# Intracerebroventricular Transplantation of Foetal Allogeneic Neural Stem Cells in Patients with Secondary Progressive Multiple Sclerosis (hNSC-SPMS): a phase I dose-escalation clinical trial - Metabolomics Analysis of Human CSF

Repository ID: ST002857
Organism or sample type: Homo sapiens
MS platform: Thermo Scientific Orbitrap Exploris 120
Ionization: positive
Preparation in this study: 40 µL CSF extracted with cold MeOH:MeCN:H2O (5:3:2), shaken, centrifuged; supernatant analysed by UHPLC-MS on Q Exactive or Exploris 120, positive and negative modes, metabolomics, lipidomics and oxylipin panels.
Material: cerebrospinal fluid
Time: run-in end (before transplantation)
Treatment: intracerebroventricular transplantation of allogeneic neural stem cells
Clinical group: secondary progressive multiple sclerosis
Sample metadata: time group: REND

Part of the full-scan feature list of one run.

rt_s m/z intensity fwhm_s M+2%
265 78.5002 5.1e4 7 -
265 112.5198 1.4e5 5 -
266 119.0294 1.3e5 3 -
266 342.3085 5.2e4 3 -
267 191.0012 5.8e4 18 -
267 184.9855 4.1e5 5 -
268 68.9935 6.6e5 3 -
268 746.1550 5.6e4 17 -
268 157.1223 5.4e4 3 -
268 90.5074 4.6e5 2 -
268 120.5257 5.3e4 6 -
269 181.9959 6.4e4 18 -
269 115.0172 5.9e4 3 -
269 68.9935 5.8e5 31 -
270 101.0118 7.4e4 10 -
270 110.5416 6.3e4 10 -
270 74.0601 5.4e4 16 -
270 171.1011 5.0e4 3 -
271 184.9855 3.5e5 14 -
271 87.5054 5.0e4 5 -
271 98.0161 9.3e4 4 -
272 120.5257 5.3e4 2 -
273 95.0858 5.2e4 5 -
274 98.0162 9.2e4 2 -
274 115.0173 6.8e4 6 -
274 101.0599 5.4e4 5 -
275 109.5155 6.1e4 18 -
275 88.0043 5.6e4 2 -
275 98.0161 8.9e4 2 -
275 129.0660 5.3e4 22 -
276 99.5142 9.1e4 11 -
276 143.9968 5.7e4 22 -
276 119.0294 1.5e5 2 -
276 143.9590 8.8e4 12 -
277 87.5056 5.8e4 2 -
277 536.1664 5.4e4 32 -
278 90.5071 5.0e5 6 -
278 83.5359 7.6e4 4 -
278 87.5058 5.1e4 4 -
278 243.1591 5.2e4 9 -
279 98.0158 6.7e4 6 -
279 113.0295 6.8e4 4 -
279 240.2404 5.0e4 17 -
279 90.5071 4.3e5 4 -
280 119.0294 9.0e4 2 -
280 249.9573 5.9e4 5 -
281 119.0294 1.0e5 1 -
281 112.5197 8.1e4 3 -
281 87.5052 5.4e4 3 -
283 119.0294 1.1e5 2 -
283 112.5197 5.5e4 2 -
283 348.3110 5.1e4 3 -
283 99.5148 8.5e4 2 -
284 225.2213 5.8e4 16 -
284 181.9956 6.3e4 2 -
285 119.0294 9.5e4 2 -
286 181.9959 5.7e4 5 -
286 120.5257 5.4e4 13 -
286 90.5071 4.6e5 4 -
286 119.0294 1.1e5 3 -
287 113.0295 5.1e4 5 -
287 98.0160 7.2e4 3 -
287 201.9725 5.1e4 8 -
288 87.5056 7.8e4 1 -
288 199.1693 5.2e4 21 -
288 101.0599 6.5e4 5 -
290 87.5054 7.3e4 7 -
290 99.5145 8.1e4 9 -
291 98.0162 8.1e4 6 -
291 112.5195 5.7e4 5 -
292 119.0295 1.1e5 4 -
292 239.9954 5.0e4 15 -
293 143.1067 5.2e4 9 -
294 90.5071 4.0e5 3 -
295 87.5057 5.8e4 7 -
297 90.5071 4.2e5 3 -
297 78.5005 5.3e4 4 -
298 119.0294 9.1e4 1 -
298 120.5257 5.3e4 10 -
298 98.0161 6.7e4 2 -
